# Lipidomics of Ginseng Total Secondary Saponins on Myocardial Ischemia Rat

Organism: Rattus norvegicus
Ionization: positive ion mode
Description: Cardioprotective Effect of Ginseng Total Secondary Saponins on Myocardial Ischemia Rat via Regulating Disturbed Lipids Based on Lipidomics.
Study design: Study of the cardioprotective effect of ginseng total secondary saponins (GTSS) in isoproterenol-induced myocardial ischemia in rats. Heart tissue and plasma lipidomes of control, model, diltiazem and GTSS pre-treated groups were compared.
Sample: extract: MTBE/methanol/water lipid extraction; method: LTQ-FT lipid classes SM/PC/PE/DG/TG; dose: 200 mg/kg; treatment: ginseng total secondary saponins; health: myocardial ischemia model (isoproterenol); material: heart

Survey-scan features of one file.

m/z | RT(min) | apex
439.133 | 10.00 | 1.9e4
552.402 | 10.00 | 1.3e4
482.420 | 10.05 | 1.1e4
510.355 | 10.10 | 1.6e4
680.514 | 10.17 | 1.3e4
809.621 | 10.21 | 1.0e4
792.595 | 10.23 | 2.1e4
500.362 | 10.25 | 1.0e4
470.420 | 10.30 | 1.1e4
927.661 | 10.39 | 1.9e4
814.577 | 10.41 | 8.1e4
701.493 | 10.41 | 6.2e4
717.457 | 10.57 | 2.7e5
738.387 | 10.57 | 3.6e4
413.266 | 10.57 | 1.1e4
467.313 | 10.58 | 3.3e4
403.232 | 10.60 | 4.9e4
489.295 | 10.60 | 3.7e4
484.340 | 10.60 | 1.3e4
554.176 | 10.68 | 2.0e4
679.511 | 10.71 | 3.0e4
814.577 | 10.74 | 5.7e4
510.452 | 10.74 | 1.2e4
942.546 | 10.76 | 1.5e5
927.661 | 10.76 | 1.2e4
925.520 | 10.78 | 8.7e4
947.501 | 10.79 | 2.5e4
545.402 | 10.81 | 1.2e4
792.595 | 10.84 | 2.3e4
442.389 | 10.87 | 6.1e4
447.344 | 10.87 | 3.4e4
702.496 | 10.92 | 1.8e4
815.581 | 10.93 | 3.0e4
815.491 | 10.93 | 9.8e3
803.542 | 11.01 | 4.1e5
413.266 | 11.01 | 2.0e5
798.587 | 11.01 | 1.3e5
429.240 | 11.01 | 6.1e4
819.516 | 11.01 | 2.9e4
477.394 | 11.01 | 1.8e4
436.342 | 11.01 | 1.2e4
517.386 | 11.03 | 1.4e4
495.405 | 11.03 | 1.4e4
675.676 | 11.06 | 1.1e5
454.293 | 11.06 | 7.2e4
944.564 | 11.07 | 2.2e4
927.537 | 11.11 | 1.5e4
425.215 | 11.18 | 1.8e4
485.360 | 11.20 | 2.0e4
463.378 | 11.22 | 9.5e4
930.525 | 11.22 | 1.7e4
702.497 | 11.23 | 1.6e4
942.546 | 11.25 | 1.9e5
815.580 | 11.25 | 2.7e4
947.501 | 11.25 | 2.5e4
512.467 | 11.25 | 1.8e4
531.415 | 11.25 | 1.3e4
925.520 | 11.28 | 9.5e4
835.521 | 11.28 | 3.1e4
473.318 | 11.35 | 8.3e4
884.546 | 11.35 | 6.6e4
490.345 | 11.35 | 5.4e4
867.504 | 11.35 | 4.3e4
809.622 | 11.37 | 2.8e4
696.538 | 11.37 | 1.7e4
882.525 | 11.40 | 7.7e5
865.498 | 11.40 | 4.2e5
476.329 | 11.40 | 1.0e5
887.480 | 11.40 | 9.8e4
519.360 | 11.40 | 3.9e4
680.514 | 11.40 | 2.1e4
909.462 | 11.40 | 1.9e4
599.503 | 11.42 | 5.0e4
628.194 | 11.43 | 5.0e4
679.511 | 11.45 | 6.6e4
792.595 | 11.45 | 5.3e4
860.543 | 11.45 | 2.0e4
868.508 | 11.54 | 1.7e4
801.552 | 11.57 | 1.3e5
612.446 | 11.57 | 1.7e4
891.513 | 11.59 | 1.3e4
886.558 | 11.60 | 3.6e4
828.553 | 11.69 | 3.6e4
675.543 | 11.71 | 1.8e5
824.581 | 11.71 | 3.7e4
878.569 | 11.72 | 6.2e5
865.498 | 11.72 | 3.1e5
900.550 | 11.72 | 7.1e4
786.506 | 11.72 | 5.3e4
887.481 | 11.74 | 3.8e5
429.373 | 11.74 | 2.6e5
469.365 | 11.74 | 1.9e5
889.498 | 11.74 | 1.4e5
867.516 | 11.74 | 1.1e5
814.577 | 11.74 | 1.1e5
915.741 | 11.74 | 1.0e5
701.492 | 11.74 | 9.3e4
884.543 | 11.74 | 7.9e4
754.537 | 11.74 | 7.5e4
599.503 | 11.74 | 4.8e4
838.559 | 11.74 | 4.2e4
927.660 | 11.74 | 3.8e4
778.538 | 11.75 | 7.0e5
724.543 | 11.75 | 4.5e4
701.558 | 11.77 | 1.8e6
780.554 | 11.77 | 2.6e5
678.507 | 11.77 | 6.6e4
900.560 | 11.78 | 5.6e4
804.553 | 11.80 | 5.0e5
881.585 | 11.81 | 3.2e4
854.568 | 11.83 | 9.1e5
879.514 | 11.83 | 4.1e4
901.496 | 11.83 | 3.2e4
896.541 | 11.84 | 1.2e5
788.543 | 11.84 | 1.1e5
431.352 | 11.84 | 1.1e5
830.568 | 11.87 | 3.5e6
754.538 | 11.87 | 2.9e5
852.550 | 11.87 | 1.3e5
415.284 | 11.87 | 1.0e5
831.518 | 11.87 | 1.7e4
876.559 | 11.90 | 1.3e5
830.644 | 11.90 | 1.3e4
762.506 | 11.92 | 4.1e4
730.537 | 11.94 | 1.3e5
792.553 | 11.95 | 7.0e4
780.553 | 11.97 | 6.7e5
902.574 | 11.97 | 1.5e5
856.585 | 11.97 | 5.3e4
788.521 | 11.98 | 6.3e5
756.553 | 12.01 | 3.8e5
832.585 | 12.01 | 2.2e5
878.574 | 12.01 | 6.5e4
806.458 | 12.01 | 1.7e4
809.579 | 12.03 | 1.5e5
782.568 | 12.07 | 3.1e6
764.543 | 12.07 | 1.4e5
804.550 | 12.07 | 8.9e4
768.553 | 12.09 | 2.3e5
828.551 | 12.12 | 9.5e4
744.553 | 12.13 | 1.1e5
806.568 | 12.15 | 8.1e6
703.574 | 12.15 | 2.3e6
403.284 | 12.15 | 2.3e5
928.591 | 12.15 | 8.7e4
740.522 | 12.16 | 2.7e5
832.584 | 12.19 | 1.2e6
706.537 | 12.19 | 2.8e5
836.543 | 12.19 | 1.6e5
729.590 | 12.21 | 1.8e5
904.590 | 12.22 | 4.9e5
732.553 | 12.22 | 3.7e5
858.600 | 12.22 | 7.2e4
764.522 | 12.24 | 6.6e5
782.568 | 12.26 | 8.3e6
790.537 | 12.31 | 2.9e5
758.568 | 12.32 | 5.0e6
808.584 | 12.32 | 1.3e6
784.584 | 12.38 | 3.4e6
740.521 | 12.38 | 5.2e5
720.553 | 12.40 | 9.3e4
716.522 | 12.43 | 5.0e5
766.537 | 12.43 | 3.9e5
796.584 | 12.44 | 5.3e5
768.589 | 12.47 | 2.8e5
834.599 | 12.49 | 6.8e6
742.538 | 12.49 | 3.5e5
417.300 | 12.49 | 1.9e5
772.584 | 12.50 | 2.3e5
794.605 | 12.52 | 1.8e5
734.568 | 12.55 | 3.2e6
731.605 | 12.55 | 5.7e5
760.584 | 12.58 | 2.5e6
836.616 | 12.58 | 4.7e5
810.599 | 12.62 | 7.0e6
792.553 | 12.62 | 1.0e6
405.300 | 12.62 | 2.0e5
786.599 | 12.68 | 8.1e6
786.505 | 12.71 | 4.6e4
836.616 | 12.74 | 2.8e5
768.553 | 12.76 | 1.6e6
634.540 | 12.76 | 3.3e5
812.616 | 12.79 | 9.0e5
824.615 | 12.79 | 4.5e5
720.589 | 12.79 | 2.1e5
718.537 | 12.79 | 7.0e4
744.553 | 12.80 | 1.4e6
774.600 | 12.80 | 2.4e5
746.605 | 12.82 | 4.6e5
796.620 | 12.82 | 1.0e5
745.622 | 12.82 | 4.1e4
838.631 | 12.83 | 1.0e6
794.568 | 12.83 | 3.6e5
800.615 | 12.83 | 3.3e5
770.570 | 12.85 | 1.1e5
758.568 | 12.86 | 5.8e4
782.569 | 12.88 | 1.5e5
762.600 | 12.89 | 1.7e6
864.648 | 12.89 | 6.9e4
796.584 | 12.91 | 3.2e5
788.615 | 12.94 | 6.9e6
759.637 | 12.95 | 8.9e5
788.551 | 12.97 | 3.5e4
811.668 | 12.98 | 5.6e5
814.631 | 12.98 | 4.9e5
785.652 | 13.00 | 7.5e5
548.540 | 13.00 | 8.0e4
566.551 | 13.01 | 1.8e5
636.556 | 13.01 | 1.7e5
746.569 | 13.03 | 6.5e5
592.566 | 13.03 | 1.3e5
840.648 | 13.03 | 6.6e4
834.600 | 13.03 | 6.0e4
802.631 | 13.06 | 1.8e5
686.571 | 13.06 | 1.5e5
866.664 | 13.06 | 7.0e4
772.583 | 13.06 | 4.2e4
748.620 | 13.09 | 1.4e5
773.652 | 13.10 | 4.8e5
680.479 | 13.12 | 2.7e6
663.453 | 13.12 | 1.1e6
731.490 | 13.12 | 1.5e5
723.510 | 13.13 | 1.8e5
799.668 | 13.15 | 5.1e5
662.571 | 13.19 | 1.7e6
667.527 | 13.19 | 1.6e5
972.735 | 13.19 | 4.4e4
790.632 | 13.21 | 1.9e5
610.184 | 13.21 | 1.2e5
946.718 | 13.21 | 1.0e5
683.500 | 13.21 | 1.0e5
816.647 | 13.22 | 2.9e5
892.679 | 13.22 | 7.3e4
638.571 | 13.25 | 1.3e5
639.575 | 13.25 | 9.6e4
787.667 | 13.27 | 2.9e6
812.605 | 13.27 | 2.8e4
813.683 | 13.28 | 2.4e6
842.663 | 13.28 | 9.0e4
868.679 | 13.28 | 7.0e4
809.650 | 13.30 | 1.1e5
406.842 | 13.30 | 6.4e4
835.665 | 13.31 | 7.7e4
594.582 | 13.33 | 2.4e5
576.571 | 13.33 | 6.3e4
774.601 | 13.33 | 3.1e4
646.613 | 13.34 | 2.4e5
628.602 | 13.34 | 5.3e4
620.597 | 13.36 | 2.2e5
602.587 | 13.36 | 6.9e4
960.735 | 13.37 | 4.7e4
668.594 | 13.39 | 2.9e4
789.685 | 13.40 | 2.5e4
815.703 | 13.40 | 2.2e4
814.575 | 13.40 | 1.3e4
783.572 | 13.43 | 3.0e4
809.621 | 13.43 | 2.0e4
793.555 | 13.43 | 1.5e4
801.683 | 13.45 | 1.4e6
823.665 | 13.45 | 1.4e5
827.699 | 13.45 | 1.0e5
400.842 | 13.45 | 4.5e4
680.582 | 13.45 | 4.1e4
856.679 | 13.45 | 3.0e4
620.561 | 13.49 | 8.4e4
608.597 | 13.49 | 6.1e4
744.591 | 13.51 | 5.2e5
727.565 | 13.51 | 8.5e4
765.521 | 13.51 | 4.4e4
634.613 | 13.52 | 1.6e5
894.695 | 13.52 | 4.0e4
750.550 | 13.52 | 3.3e4
656.594 | 13.52 | 3.2e4
616.602 | 13.52 | 3.1e4
974.750 | 13.54 | 9.7e4
844.678 | 13.55 | 3.7e4
684.202 | 13.60 | 9.8e4
870.694 | 13.60 | 5.5e4
837.681 | 13.61 | 1.7e5
841.715 | 13.61 | 6.3e4
815.699 | 13.63 | 2.5e6
853.652 | 13.63 | 2.2e4
842.665 | 13.63 | 1.6e4
407.849 | 13.64 | 6.6e4
622.613 | 13.66 | 3.4e5
604.603 | 13.66 | 7.2e4
842.719 | 13.66 | 3.2e4
407.857 | 13.66 | 1.2e4
644.595 | 13.67 | 5.3e4
648.628 | 13.69 | 4.9e5
998.287 | 13.69 | 3.5e4
630.618 | 13.70 | 1.1e5
670.610 | 13.70 | 8.8e4
844.681 | 13.70 | 3.7e4
686.584 | 13.70 | 2.3e4
682.597 | 13.73 | 4.8e4
708.613 | 13.75 | 2.5e4
650.644 | 13.75 | 2.0e4
643.506 | 13.78 | 5.1e4
622.576 | 13.80 | 2.0e5
829.715 | 13.80 | 1.8e5
627.532 | 13.80 | 5.7e4
851.696 | 13.80 | 2.5e4
809.621 | 13.80 | 2.1e4
787.668 | 13.80 | 1.1e4
618.618 | 13.83 | 5.3e4
636.628 | 13.84 | 2.1e5
662.644 | 13.84 | 3.4e4
658.610 | 13.86 | 4.7e4
872.710 | 13.87 | 2.8e4
846.694 | 13.89 | 2.3e4
769.556 | 13.90 | 1.5e4
758.568 | 13.92 | 1.1e4
680.515 | 13.93 | 3.3e4
403.233 | 13.93 | 1.1e4
817.610 | 14.01 | 2.4e5
406.327 | 14.01 | 2.1e5
841.689 | 14.01 | 6.5e4
812.653 | 14.03 | 8.5e6
795.628 | 14.03 | 7.0e5
863.666 | 14.03 | 1.3e5
632.633 | 14.03 | 5.8e4
813.686 | 14.03 | 3.9e4
406.334 | 14.03 | 3.6e4
813.713 | 14.03 | 3.5e4
650.644 | 14.04 | 2.2e5
833.584 | 14.04 | 1.4e5
814.577 | 14.04 | 5.9e4
701.493 | 14.04 | 4.8e4
813.731 | 14.04 | 4.2e4
840.685 | 14.06 | 8.1e4
864.668 | 14.07 | 6.0e4
758.221 | 14.10 | 9.7e4
1072.308 | 14.13 | 1.5e4
835.591 | 14.13 | 1.0e4
768.553 | 14.19 | 2.1e4
664.659 | 14.21 | 5.2e4
815.699 | 14.22 | 1.3e4
792.553 | 14.24 | 1.4e4
403.232 | 14.27 | 1.6e4
680.515 | 14.29 | 2.6e4
533.526 | 14.32 | 1.8e4
425.215 | 14.32 | 1.1e4
905.679 | 14.32 | 9.6e3
968.770 | 14.35 | 2.4e4
814.661 | 14.36 | 1.5e4
764.675 | 14.40 | 1.9e4
816.707 | 14.40 | 1.6e4
738.660 | 14.40 | 1.0e4
918.754 | 14.41 | 2.2e4
790.691 | 14.41 | 1.8e4
760.585 | 14.44 | 1.0e4
817.710 | 14.44 | 1.0e4
868.738 | 14.46 | 2.7e4
894.754 | 14.47 | 6.4e4
944.769 | 14.47 | 4.1e4
842.722 | 14.47 | 2.3e4
678.676 | 14.47 | 1.8e4
696.537 | 14.47 | 1.3e4
758.567 | 14.47 | 1.3e4
965.902 | 14.47 | 1.2e4
899.709 | 14.47 | 9.7e3
971.790 | 14.52 | 1.2e4
880.652 | 14.61 | 1.0e4
901.646 | 14.63 | 7.0e4
931.728 | 14.63 | 3.3e4
970.786 | 14.63 | 2.0e4
810.625 | 14.63 | 1.2e4
880.716 | 14.64 | 1.4e6
863.691 | 14.64 | 1.0e5
885.673 | 14.64 | 9.9e4
908.748 | 14.64 | 4.7e4
440.358 | 14.64 | 2.9e4
880.759 | 14.67 | 1.1e4
809.622 | 14.69 | 2.7e4
758.568 | 14.70 | 2.9e4
786.600 | 14.74 | 5.3e4
782.568 | 14.74 | 4.6e4
868.738 | 14.74 | 2.7e4
760.584 | 14.74 | 2.1e4
894.754 | 14.75 | 6.4e4
792.707 | 14.77 | 7.9e4
810.600 | 14.77 | 6.2e4
920.769 | 14.78 | 2.8e5
818.723 | 14.78 | 1.4e5
766.691 | 14.78 | 3.1e4
844.738 | 14.80 | 2.4e5
946.785 | 14.80 | 1.4e5
599.502 | 14.80 | 1.7e4
920.729 | 14.81 | 2.1e4
870.754 | 14.83 | 4.0e5
896.769 | 14.84 | 4.7e5
811.604 | 14.86 | 3.5e4
870.716 | 14.86 | 1.5e4
834.601 | 14.89 | 1.3e4
690.618 | 14.92 | 2.2e4
787.603 | 14.93 | 2.2e4
950.806 | 15.02 | 1.6e4
972.801 | 15.04 | 3.4e4
832.739 | 15.04 | 1.6e4
